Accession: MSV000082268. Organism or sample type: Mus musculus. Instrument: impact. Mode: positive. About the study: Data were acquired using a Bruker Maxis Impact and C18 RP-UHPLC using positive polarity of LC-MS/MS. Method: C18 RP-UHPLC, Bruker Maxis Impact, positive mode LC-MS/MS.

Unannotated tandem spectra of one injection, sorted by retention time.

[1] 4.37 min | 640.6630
- >30%: 136.0724 181.0929
- 10-30%: 292.1225
- <10%: 86.0955 119.0452 137.0755 147.0412 169.1285 197.1246 202.0819 258.0713 275.0974 293.1258 421.1638

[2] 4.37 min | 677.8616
- >30%: 150.0549 171.1458 199.1398 227.0978 342.1739 455.2543 583.3114
- 10-30%: 199.1029 245.1242 249.1213 298.2051 326.1648 475.2145 584.3138

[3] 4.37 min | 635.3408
- >30%: 136.0724 181.0927
- 10-30%: 169.1296 187.1404 292.1224
- <10%: 86.0951 137.0759 147.0404 183.1457 197.1243 211.1403 215.1340 217.0761 275.0977

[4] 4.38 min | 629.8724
- >30%: 86.0952 136.0726 181.0933 183.1456 231.1653 292.1235 421.1642
- 10-30%: 70.0648 169.1302 197.1251 211.1396 275.0973 342.2325 593.2916

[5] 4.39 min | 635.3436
- >30%: 136.0729 181.0933 187.1405
- 10-30%: 86.0955 169.1305 215.1352 216.0931 217.0779 292.1230
- <10%: 197.1215 211.1401 234.1037 275.0981 421.1655

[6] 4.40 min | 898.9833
- >30%: 136.0735 169.1299 183.1445 197.1234 279.1276 307.1230 342.2322 436.1613 681.4030 681.9081 682.4069 745.3649 898.9814
- 10-30%: 120.0782

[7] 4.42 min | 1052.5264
- >30%: 326.1651 491.2417 735.3583 736.3615 1052.5271
- 10-30%: 227.0981 245.1236 471.2159 492.2448 562.2927 570.2823 806.3948 807.3969 887.4510

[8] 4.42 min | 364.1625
- >30%: 120.0784 326.1383
- 10-30%: 103.0528
- <10%: 72.0798 121.0814 221.0898 222.0985 262.1197 275.1225 285.1229 317.1329 340.1337 341.1427 349.1436

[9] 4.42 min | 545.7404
- >30%: 120.0783 358.1532 399.6719 400.1740 413.6700 545.7385
- 10-30%: 335.1509 349.1476 358.6542 400.6752 414.1681 422.6733 472.2076 472.7101

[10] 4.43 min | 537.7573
- >30%: 120.0785 233.1604 261.1544
- 10-30%: 86.0957 148.0001 219.1450 234.1633 279.1649 395.2480 413.2599 484.2411 502.2514 520.2584 536.2302

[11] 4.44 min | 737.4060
- >30%: 183.1457 211.1398 217.0777 342.2325
- 10-30%: 110.0696 189.0832 245.1813 316.1447 343.2354 461.7270 566.7924 615.3185 615.8197 672.3090

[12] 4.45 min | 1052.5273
- >30%: 326.1647 491.2417 735.3577 736.3612 1052.5260
- 10-30%: 227.0979 245.1237 318.1754 471.2155 492.2442 562.2923 570.2821 806.3936 887.4501

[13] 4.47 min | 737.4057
- >30%: 183.1454 211.1396 217.0773 342.2324
- 10-30%: 110.0690 189.0834 245.1810 251.1458 316.1447 343.2347 461.7278 615.3182 615.8202 672.3071

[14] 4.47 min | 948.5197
- >30%: 279.1288 307.1231 436.1639 441.2984 730.9391 731.4417 948.5189
- 10-30%: 136.0728 169.1297 197.1245 231.1656 292.1235 615.8599 745.3638

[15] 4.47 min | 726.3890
- >30%: 197.1242 199.1033 227.0971 296.1914 326.1644 395.2585 475.2129 583.3126
- 10-30%: 150.0542 169.1304 249.1228 342.1753 455.2560 584.3151

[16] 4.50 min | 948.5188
- >30%: 136.0725 169.1305 197.1252 231.1667 279.1284 292.1232 307.1226 436.1637 441.3002 730.9388 731.4406 745.3648 948.5182
- 10-30%: 615.8607

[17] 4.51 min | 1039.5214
- >30%: 120.0784 323.1654 392.1850 410.1955 428.2065 640.3552 641.3558
- 10-30%: 212.1364 331.1544 395.2209 429.2094 491.2514 526.2621 922.4475

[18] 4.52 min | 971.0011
- >30%: 166.0498 265.1162 491.2076 583.3133 638.3373
- 10-30%: 136.0724 197.1250 217.1276 227.0993 235.1388 428.2060 455.2557 584.3170 888.4525

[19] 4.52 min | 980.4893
- >30%: 136.0724 217.1293 226.1150 235.1395 245.1225 263.1331 340.1548 428.2072 491.2069 700.3467 715.0177 715.3553 715.6863 756.8892

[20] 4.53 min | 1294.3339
- >30%: 491.2078 583.3130
- 10-30%: 227.0981 265.1163 326.1647 492.2102 584.3163 1073.5144 1074.5155
- <10%: 455.2570 638.3403 887.9509 888.4521 1032.5881

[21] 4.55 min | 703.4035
- >30%: 86.0953 136.0725 181.0928 199.1764 227.1709 231.1657 258.1037 292.1234 421.1638 647.3276
- 10-30%: 169.1298 183.1455 390.2317 518.2870

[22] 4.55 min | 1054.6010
- >30%: 647.3279 1054.6006
- 10-30%: 136.0725 199.1763 227.1709 292.1236 390.2312 421.1640 441.2992 518.2878 534.2460 648.3311 939.5204 956.5284

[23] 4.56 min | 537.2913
- >30%: 86.0953 136.0727 199.1758
- 10-30%: 137.0757 169.1299 181.0935 227.1706 292.1237 514.2629
- <10%: 70.0649 249.1544 258.1030 390.2316 421.1654

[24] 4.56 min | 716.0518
- >30%: 86.0954 136.0724 197.1245 199.1036 199.1765 227.0977 227.1700 231.1645 296.1905 457.2574 583.3132 716.0511
- 10-30%: 395.2578 455.2525

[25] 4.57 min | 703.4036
- >30%: 86.0954 136.0728 169.1303 181.0933 183.1452 199.1769 227.1711 231.1656 258.1026 292.1238 421.1652 647.3282
- 10-30%: 390.2314 518.2895

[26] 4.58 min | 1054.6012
- >30%: 227.1707 292.1236 421.1644 647.3282 1054.6017
- 10-30%: 136.0726 199.1765 258.1030 390.2315 441.2992 518.2878 534.2455 648.3314 956.5280

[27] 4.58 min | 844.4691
- >30%: 183.1459 187.1403 211.1396 215.1346 342.2324
- 10-30%: 245.1811 343.2363 431.2067 552.3668 844.4703
- <10%: 188.1433 316.1803 530.2732 607.3107

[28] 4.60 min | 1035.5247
- >30%: 323.1659 392.1866 410.1965 491.2527 640.3552 641.3584
- 10-30%: 120.0783 295.1359 395.2215 526.2601 543.3044 673.3247 922.4454 942.8051

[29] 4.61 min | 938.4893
- >30%: 120.0787 136.0728 205.0936 211.1396 227.0989 292.1236 344.1762 402.1713 420.1791 452.2781 671.8615 743.3945 922.4480 938.4886

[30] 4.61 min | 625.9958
- >30%: 623.0201
- 10-30%: 622.0196 624.0215
- <10%: 539.9956 540.9987

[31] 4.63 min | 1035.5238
- >30%: 323.1652 392.1861 410.1960 491.2538 640.3544 641.3583
- 10-30%: 120.0783 393.1883 395.2222 526.2598 543.3044 673.3259 922.4474 942.8077

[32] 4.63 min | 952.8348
- >30%: 120.0780 187.1402 216.0941 226.1127 227.0995 326.1661 453.2388 455.2562 475.2139 583.3134 584.3138 638.3386 640.3572 767.3892

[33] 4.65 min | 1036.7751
- >30%: 323.1658 392.1857 410.1959 491.2531 640.3552 641.3577
- 10-30%: 120.0783 296.1545 393.1879 395.2218 526.2595 543.3034 673.3245 922.4465

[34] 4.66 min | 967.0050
- >30%: 227.0980 326.1653 455.2564 475.2140 583.3138 584.3171 638.3403
- 10-30%: 197.1251 235.1393 249.1222 296.1909 342.1751 887.9520 888.4542

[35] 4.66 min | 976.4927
- >30%: 136.0730 217.1291 235.1396 245.1238 263.1339 340.1561 475.2151 709.6862 710.0219
- 10-30%: 700.3472 710.3585 910.7094 910.9569 911.2083

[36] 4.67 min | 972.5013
- >30%: 136.0730 217.1293 235.1399 245.1232 263.1341 340.1555 475.2148 638.3420 700.3475 709.6877 710.0233 756.8884
- 10-30%: 227.0973 888.4529

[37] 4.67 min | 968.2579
- >30%: 227.0983 235.1392 326.1654 455.2574 475.2135 583.3138 584.3163 638.3390
- 10-30%: 245.1237 249.1219 296.1915 342.1750 887.9507 888.4532

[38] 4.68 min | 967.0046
- >30%: 227.0984 235.1399 326.1648 342.1757 455.2576 475.2131 583.3135 584.3168 638.3400
- 10-30%: 217.1288 245.1233 249.1218 263.1338 296.1915

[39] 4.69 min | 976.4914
- >30%: 136.0729 217.1292 235.1392 245.1238 263.1342 340.1561 475.2148 710.0225
- 10-30%: 226.1146 360.1853 700.3454 700.8477 709.6873 710.3566

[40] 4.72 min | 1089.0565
- >30%: 323.1655 392.1857 410.1955 491.2529 640.3551 641.3583
- 10-30%: 120.0787 187.1400 295.1354 393.1882 395.2207 509.2635 526.2612 840.4656

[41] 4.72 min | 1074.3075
- >30%: 120.0781 326.1647 428.2066 475.2139 583.3129
- 10-30%: 197.1251 226.1128 227.0985 323.1669 331.1573 429.2092 442.2213 476.2180 584.3105

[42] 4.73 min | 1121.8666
- >30%: 120.0785 136.0735 169.1298 197.1241 231.1656 310.2070 323.1649 326.1650 392.1866 441.2993 640.3563 641.3593 730.9410 731.4404

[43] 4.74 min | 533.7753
- >30%: 120.0780 180.0981 217.1298 227.0978
- 10-30%: 169.0932 199.1031 219.1448 245.1242 247.1388 326.1667 471.2160
- <10%: 181.1031 316.1606 374.1640

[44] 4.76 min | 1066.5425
- >30%: 227.0985 326.1647 505.2582 570.2824 749.3750 750.3751 1066.5427
- 10-30%: 217.1298 245.1234 279.1648 471.2150 506.2590 820.4077 887.4496

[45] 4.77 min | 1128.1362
- >30%: 261.1551 374.2372 441.3001 601.3242 602.3271 794.3945 1128.1354
- 10-30%: 233.1601 292.1230 405.2051 421.1646 537.2973 665.3533 795.3981

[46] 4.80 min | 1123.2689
- >30%: 601.3241 602.3274
- 10-30%: 455.2577 638.3411 1032.5909 1033.5985
- <10%: 147.0734 260.1561 340.1553 342.1763 504.2745 603.3300 640.3564 700.3920

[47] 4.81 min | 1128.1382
- >30%: 601.3236 602.3246 640.3551
- 10-30%: 169.1310 197.1248 245.1231 261.1541 326.1646 340.1562 392.1848 603.3233 827.9507 1032.5883 1033.5928

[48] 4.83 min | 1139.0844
- >30%: 323.1651 392.1857 410.1966 491.2536 640.3557 641.3575
- 10-30%: 120.0795 129.0994 393.1887 395.2224 509.2623 526.2604 673.3284 840.4661

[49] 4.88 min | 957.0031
- >30%: 227.0983 245.1234 249.1214 326.1653 340.1555 453.2376 455.2570 475.2144 583.3131 584.3176 638.3409
- 10-30%: 226.1142 342.1761 933.5259

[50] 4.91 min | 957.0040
- >30%: 227.0983 326.1653 340.1554 455.2578 475.2131 583.3135 584.3152 638.3397
- 10-30%: 226.1139 249.1218 342.1744 365.2118 453.2387 933.5230

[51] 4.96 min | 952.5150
- >30%: 227.0973 326.1655 340.1558 455.2575 457.2584 583.3115 584.3156 638.3378 933.5228
- 10-30%: 199.1043 226.1149 342.1751 453.2352 871.4576

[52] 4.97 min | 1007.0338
- >30%: 201.1187 227.0993 300.1857 326.1661 340.1562 342.1769 453.2380 455.2569 475.2135 583.3149 638.3406
- 10-30%: 120.0778 226.1151 476.2173

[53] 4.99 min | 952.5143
- >30%: 120.0788 226.1153 227.0995 245.1231 263.1339 326.1665 340.1548 453.2386 455.2513 457.2575 583.3145 584.3138 638.3405
- 10-30%: 199.1048

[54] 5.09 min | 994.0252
- >30%: 101.0702 120.0789 129.1006 217.1281 226.1147 323.1665 326.1670 392.1851 395.2210 410.1974 491.2511 583.3163 640.3555 641.3591

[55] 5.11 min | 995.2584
- >30%: 120.0792 129.0991 216.0956 216.1306 217.1284 226.1145 295.1331 323.1663 326.1655 392.1847 410.1956 491.2530 640.3543 641.3583

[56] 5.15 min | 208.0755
- >30%: 165.0214 178.0287 208.0756
- 10-30%: 192.0441 193.0514
- <10%: 152.0134 164.0097 165.9940 166.0261 179.0312 197.0094

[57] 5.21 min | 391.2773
- >30%: 355.2569
- 10-30%: 133.0981 145.0984 147.1135 159.1136 161.1301 199.1442 213.1594 356.2601
- <10%: 105.0670 107.0839 119.0835 247.1645 337.2469

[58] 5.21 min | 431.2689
- >30%: 355.2570 431.2695
- 10-30%: 356.2603 411.2132 429.2242
- <10%: 145.0983 147.1144 199.1443 245.1483 254.1974 357.2633 393.2012 394.2066 412.2174

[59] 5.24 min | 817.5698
- >30%: 355.2575 373.2678
- 10-30%: 356.2610 374.2710
- <10%: 337.2469 357.2633

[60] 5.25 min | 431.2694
- >30%: 431.2686
- <10%: 213.1572 227.1764 355.2515 356.2620 357.2696 393.2004 411.2173 429.2286

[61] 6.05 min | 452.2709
- >30%: 311.2539
- 10-30%: 280.2591 312.2550
- <10%: 93.0690 311.2078

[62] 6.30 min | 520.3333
- >30%: 184.0707
- 10-30%: 104.1055 520.3323
- <10%: 124.9981 166.0632 185.0734 337.2704 502.3215

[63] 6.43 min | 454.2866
- >30%: 313.2691
- 10-30%: 282.2758 314.2727
- <10%: 155.0117 216.0624 239.2335 313.2269

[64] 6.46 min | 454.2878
- >30%: 313.2703
- 10-30%: 282.2741 314.2737
- <10%: 98.9817 155.0091 239.2345 283.2821

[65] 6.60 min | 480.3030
- >30%: 339.2846
- 10-30%: 308.2899 340.2880
- <10%: 155.0085 216.0614 265.2519 309.2952

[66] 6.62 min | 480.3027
- >30%: 339.2851
- 10-30%: 308.2901 340.2884
- <10%: 155.0079 265.2496 309.2960 341.2912

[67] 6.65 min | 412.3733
- >30%: 255.2276 312.2862 412.3748
- 10-30%: 102.0907 256.2323 313.2906
- <10%: 85.0634 123.1130 149.0930 189.1224 272.2528

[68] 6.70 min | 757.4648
- >30%: 757.4636
- <10%: 278.2163 622.0320 754.5143

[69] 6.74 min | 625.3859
- >30%: 622.0218
- 10-30%: 539.9998 623.0246 625.3853
- <10%: 477.9823 558.0098

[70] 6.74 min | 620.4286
- >30%: 477.9839 539.9989 558.0109
- 10-30%: 393.9654 413.9728 415.9686 455.9824 475.9890 541.0050
- <10%: 289.9408 331.9486 351.9526 353.9509 457.9781

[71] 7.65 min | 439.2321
- >30%: 319.1912 337.2021
- 10-30%: 338.2066
- <10%: 320.1912 393.2302

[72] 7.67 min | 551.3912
- >30%: 197.1177 319.1907 337.2036 374.2549 374.7554
- 10-30%: 131.0002 149.0091 206.1237 243.1411 263.2346 338.2015 375.2565 393.2249
- <10%: 320.1989

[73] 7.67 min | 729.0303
- >30%: 377.2628
- 10-30%: 374.2534 378.2659
- <10%: 337.1983 374.7601 393.2292

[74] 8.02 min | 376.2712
- >30%: 112.0266 130.9992 223.0483 339.2175
- 10-30%: 95.0838 149.0095 244.1484 321.2077 322.2110 340.2224 357.2295
- <10%: 83.0845 121.0318 265.2497

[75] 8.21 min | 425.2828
- >30%: 325.2119 425.2838
- 10-30%: 326.2179
- <10%: 175.1059 338.0901 339.0941

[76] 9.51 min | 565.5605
- >30%: 282.2780 310.3085
- 10-30%: 281.2935 283.2812 299.3033 309.3234 311.3120 327.3364
- <10%: 328.3374 565.5680
